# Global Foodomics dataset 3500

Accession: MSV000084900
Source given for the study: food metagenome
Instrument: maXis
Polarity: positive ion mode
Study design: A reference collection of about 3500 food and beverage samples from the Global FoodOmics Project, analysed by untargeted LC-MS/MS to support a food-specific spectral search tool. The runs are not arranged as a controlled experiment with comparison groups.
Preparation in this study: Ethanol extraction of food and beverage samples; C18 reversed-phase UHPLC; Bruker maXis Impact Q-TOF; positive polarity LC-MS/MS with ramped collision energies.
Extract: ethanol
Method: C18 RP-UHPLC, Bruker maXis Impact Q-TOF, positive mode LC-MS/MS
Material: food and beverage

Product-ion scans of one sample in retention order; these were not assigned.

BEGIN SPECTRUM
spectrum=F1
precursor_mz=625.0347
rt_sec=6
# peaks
331.953=13
351.959=11
393.971=27
413.977=20
415.972=20
455.988=25
475.994=27
477.990=50
540.005=117
541.008=15
558.017=46
622.029=999
623.032=185
END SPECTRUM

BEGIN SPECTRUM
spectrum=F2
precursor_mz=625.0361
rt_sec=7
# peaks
331.954=12
351.960=12
393.971=23
413.978=15
415.972=15
455.988=21
475.993=24
477.990=40
540.006=112
541.011=15
558.015=39
622.029=999
623.032=186
END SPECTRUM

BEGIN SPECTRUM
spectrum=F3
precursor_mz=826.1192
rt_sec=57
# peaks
146.060=22
188.071=294
189.074=34
205.097=130
206.099=15
540.005=21
622.029=999
623.033=186
624.040=17
644.012=12
END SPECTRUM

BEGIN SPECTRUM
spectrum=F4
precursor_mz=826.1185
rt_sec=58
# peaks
146.060=16
188.070=251
189.073=42
203.053=12
205.096=167
206.098=21
622.029=999
623.031=144
624.029=22
644.012=90
645.012=18
END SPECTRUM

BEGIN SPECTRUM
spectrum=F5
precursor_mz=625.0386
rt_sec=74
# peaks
331.955=12
351.960=10
393.970=21
413.975=15
415.972=15
455.986=21
475.994=22
477.989=48
540.007=107
541.007=16
558.016=41
622.029=999
623.031=189
END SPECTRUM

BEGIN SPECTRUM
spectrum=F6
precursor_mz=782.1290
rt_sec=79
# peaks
144.081=999
145.082=84
161.108=204
162.112=43
622.028=220
623.029=45
END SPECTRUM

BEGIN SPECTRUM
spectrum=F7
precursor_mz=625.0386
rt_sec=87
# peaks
331.954=12
351.960=10
393.971=22
413.977=15
415.972=15
455.987=21
475.994=25
477.989=45
540.006=117
541.009=17
558.016=38
622.029=999
623.032=190
END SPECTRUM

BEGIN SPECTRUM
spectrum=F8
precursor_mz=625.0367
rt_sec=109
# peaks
331.954=11
393.971=24
413.976=19
415.972=13
455.988=19
475.992=24
477.989=43
540.006=116
541.008=14
558.016=42
622.029=999
623.032=187
END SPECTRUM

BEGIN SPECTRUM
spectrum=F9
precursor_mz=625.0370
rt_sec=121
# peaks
393.971=22
413.977=17
415.971=16
455.987=21
475.994=28
477.990=42
540.005=113
541.007=13
558.016=39
622.029=999
623.032=181
END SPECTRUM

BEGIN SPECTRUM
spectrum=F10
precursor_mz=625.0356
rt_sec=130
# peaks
331.953=11
393.971=27
413.977=16
415.973=15
455.988=21
475.993=25
477.989=43
540.006=109
541.007=15
558.016=45
622.029=999
623.032=192
END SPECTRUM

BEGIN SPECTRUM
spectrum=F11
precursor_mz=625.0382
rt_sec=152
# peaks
331.952=13
351.959=12
393.971=24
413.976=15
415.972=17
455.988=21
475.993=24
477.989=44
540.006=114
541.009=17
558.017=38
622.029=999
623.032=184
END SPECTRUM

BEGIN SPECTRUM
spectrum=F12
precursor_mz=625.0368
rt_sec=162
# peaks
331.953=14
393.970=25
413.977=16
415.972=14
455.987=21
475.993=27
477.989=43
540.006=119
541.007=15
558.017=39
622.029=999
623.032=194
END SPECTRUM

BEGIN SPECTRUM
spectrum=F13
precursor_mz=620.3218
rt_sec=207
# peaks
269.937=40
287.948=45
289.943=70
290.928=36
291.938=28
311.949=28
329.956=22
331.954=86
333.952=24
349.960=30
351.962=72
352.946=28
353.956=48
371.966=21
373.964=40
391.977=28
393.970=175
394.971=19
395.966=37
411.978=23
413.977=143
415.973=115
416.958=24
455.987=188
456.989=28
457.983=53
475.993=206
477.989=348
478.989=48
494.005=22
496.001=21
540.006=999
541.011=89
558.016=348
559.017=23
602.024=19
END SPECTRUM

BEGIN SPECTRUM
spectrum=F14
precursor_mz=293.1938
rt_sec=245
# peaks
72.081=188
115.005=20
137.045=68
138.125=43
157.051=26
171.067=31
175.064=110
176.059=25
189.081=113
193.076=48
193.120=89
194.083=127
202.128=75
203.058=19
207.091=65
211.126=43
212.094=480
213.102=50
220.133=29
230.106=999
231.109=91
232.111=27
234.102=35
239.105=59
248.078=23
248.116=701
249.121=87
257.117=132
266.129=25
END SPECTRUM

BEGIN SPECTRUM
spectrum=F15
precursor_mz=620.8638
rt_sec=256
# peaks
269.937=52
274.933=25
287.949=32
289.943=67
290.925=31
291.941=28
329.960=29
331.952=108
333.951=33
349.965=31
351.959=78
352.944=23
353.954=51
371.968=27
373.966=52
391.974=24
393.970=216
394.976=24
395.967=40
411.981=35
413.976=134
414.962=24
415.972=151
416.956=29
455.987=205
457.983=67
475.993=258
476.996=23
477.989=412
478.991=33
493.998=30
540.006=999
541.009=121
558.016=354
559.018=35
602.021=29
END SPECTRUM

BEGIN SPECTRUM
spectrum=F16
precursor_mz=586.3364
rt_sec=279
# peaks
104.107=163
125.000=50
184.073=999
185.074=101
256.094=50
312.116=109
340.150=46
412.212=232
413.214=55
468.234=55
558.020=122
586.333=200
END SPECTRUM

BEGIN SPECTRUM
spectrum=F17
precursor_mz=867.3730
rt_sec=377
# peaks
437.194=72
438.195=23
453.167=999
454.169=314
455.168=103
456.166=22
471.172=15
END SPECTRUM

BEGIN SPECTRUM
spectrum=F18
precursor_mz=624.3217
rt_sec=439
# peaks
265.009=10
283.019=37
331.953=11
341.306=29
393.972=25
413.976=14
415.971=17
443.254=23
455.988=22
461.265=10
475.994=23
477.989=39
540.006=103
541.006=16
558.015=42
622.029=999
624.321=16
END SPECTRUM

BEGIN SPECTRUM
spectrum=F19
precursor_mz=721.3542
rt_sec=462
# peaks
184.073=999
283.018=221
461.325=223
462.331=85
721.354=185
END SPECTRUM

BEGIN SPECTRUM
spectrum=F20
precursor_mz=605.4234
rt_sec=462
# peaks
184.074=215
185.077=23
217.106=33
487.286=26
561.279=22
605.424=999
END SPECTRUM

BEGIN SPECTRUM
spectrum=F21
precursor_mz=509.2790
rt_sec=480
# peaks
184.071=56
453.219=132
509.279=999
END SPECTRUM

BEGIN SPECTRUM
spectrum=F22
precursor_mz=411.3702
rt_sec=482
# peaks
114.100=59
253.255=121
352.322=351
353.324=41
394.345=57
411.371=999
END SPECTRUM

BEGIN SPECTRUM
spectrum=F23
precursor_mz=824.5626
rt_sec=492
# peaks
86.094=27
184.073=999
185.080=90
641.431=20
650.437=20
736.478=43
806.559=23
824.565=174
END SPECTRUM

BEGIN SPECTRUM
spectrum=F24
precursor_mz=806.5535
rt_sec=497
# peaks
86.096=41
104.109=16
146.981=117
184.074=999
185.077=74
186.078=27
603.523=20
625.515=57
626.517=34
749.511=100
750.515=39
806.557=150
END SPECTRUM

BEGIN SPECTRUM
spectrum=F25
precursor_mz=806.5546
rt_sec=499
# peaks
86.099=11
125.000=22
146.981=65
184.073=999
185.077=73
603.534=21
604.546=13
625.517=44
626.519=16
749.511=57
750.512=21
806.553=182
END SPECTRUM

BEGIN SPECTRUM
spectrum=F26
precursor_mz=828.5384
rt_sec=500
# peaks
184.073=999
185.077=66
645.475=136
646.473=84
769.460=233
770.453=51
770.484=55
771.466=47
826.521=63
828.533=272
END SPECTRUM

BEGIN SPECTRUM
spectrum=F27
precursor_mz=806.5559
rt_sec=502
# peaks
86.096=20
125.002=20
135.003=11
146.982=65
184.073=999
185.076=69
186.079=12
603.536=20
604.541=16
625.516=54
626.523=22
749.507=47
750.506=16
788.534=12
804.537=19
806.557=146
END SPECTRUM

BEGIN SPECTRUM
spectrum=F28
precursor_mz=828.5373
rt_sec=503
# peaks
184.072=999
185.077=96
341.305=41
645.471=184
646.468=91
647.488=58
769.461=181
770.463=83
826.544=47
828.540=329
END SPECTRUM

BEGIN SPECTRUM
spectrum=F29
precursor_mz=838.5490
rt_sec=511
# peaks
146.981=88
184.073=999
341.310=136
351.254=72
495.406=285
496.406=136
535.434=113
617.509=176
618.511=81
635.526=153
636.526=86
782.573=78
802.529=58
834.593=62
835.587=51
836.559=51
END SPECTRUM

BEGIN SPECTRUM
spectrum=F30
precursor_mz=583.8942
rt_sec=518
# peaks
135.004=90
583.895=999
END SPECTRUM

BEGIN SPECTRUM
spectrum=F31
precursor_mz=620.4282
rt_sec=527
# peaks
125.989=29
184.073=27
229.142=35
248.978=24
269.939=27
287.949=28
289.941=59
290.929=22
291.942=32
311.949=32
329.956=31
331.953=91
333.951=33
349.962=23
351.960=88
352.947=28
353.955=57
354.949=23
373.967=36
391.974=22
393.971=183
394.972=26
395.964=46
411.976=27
413.977=144
415.974=137
455.988=140
457.983=52
475.993=237
477.991=350
478.994=35
494.001=25
540.006=999
541.006=115
558.017=377
559.023=36
END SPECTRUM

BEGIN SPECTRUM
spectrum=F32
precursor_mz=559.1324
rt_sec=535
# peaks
559.131=999
559.420=109
559.518=40
END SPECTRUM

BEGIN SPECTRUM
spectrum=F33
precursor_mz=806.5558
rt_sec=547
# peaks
86.097=10
125.000=29
146.981=91
184.073=999
185.075=52
186.075=11
465.241=15
495.409=21
603.536=43
604.546=16
617.516=12
625.521=106
626.518=26
627.526=12
650.445=11
718.458=21
749.508=91
750.516=51
788.560=15
804.534=10
806.554=87
END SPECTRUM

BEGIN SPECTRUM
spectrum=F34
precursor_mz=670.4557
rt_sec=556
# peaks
135.004=55
184.073=249
670.456=999
END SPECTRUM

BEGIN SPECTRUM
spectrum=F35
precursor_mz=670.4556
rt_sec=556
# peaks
184.073=149
670.456=999
END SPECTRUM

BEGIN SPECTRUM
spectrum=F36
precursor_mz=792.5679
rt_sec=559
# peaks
86.097=19
124.998=22
146.982=30
184.073=999
185.077=101
186.074=24
265.252=18
339.292=14
341.306=10
352.285=16
605.550=171
606.554=87
613.529=11
653.482=11
735.523=12
789.546=53
789.606=13
790.564=56
792.570=20
END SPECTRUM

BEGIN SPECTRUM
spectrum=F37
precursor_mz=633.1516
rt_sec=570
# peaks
223.061=15
329.247=23
356.070=20
357.071=31
633.150=999
END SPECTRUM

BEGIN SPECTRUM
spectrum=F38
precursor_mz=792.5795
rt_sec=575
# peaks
86.098=18
124.999=25
146.981=44
184.073=999
185.076=110
186.078=29
226.950=13
265.254=17
339.286=20
341.306=21
591.536=15
605.549=259
606.556=102
607.550=20
611.467=67
612.477=33
613.482=17
613.516=19
733.510=27
734.532=12
735.463=72
736.468=33
737.496=16
788.540=24
789.548=115
790.555=43
792.587=25
END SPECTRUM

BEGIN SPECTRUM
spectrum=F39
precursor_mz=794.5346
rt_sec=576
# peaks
86.096=44
124.999=31
146.980=175
184.074=999
185.077=60
265.256=22
339.291=24
591.527=20
605.556=92
606.552=115
607.561=54
611.468=232
612.472=112
613.470=53
613.516=50
615.494=34
733.448=23
733.514=36
734.520=20
735.457=158
736.460=82
737.490=69
738.523=22
739.500=21
791.567=22
792.584=54
794.523=114
END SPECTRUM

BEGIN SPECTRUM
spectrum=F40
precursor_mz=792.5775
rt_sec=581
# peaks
86.095=22
95.087=30
125.000=38
146.981=68
184.073=999
185.075=110
200.955=19
341.302=26
352.284=17
604.531=17
605.551=276
606.557=78
607.562=29
611.468=137
612.462=28
613.478=41
614.490=23
655.500=15
733.513=29
734.525=27
735.460=134
736.463=61
737.465=32
737.512=27
772.542=22
789.548=25
789.615=20
790.558=38
792.582=40
END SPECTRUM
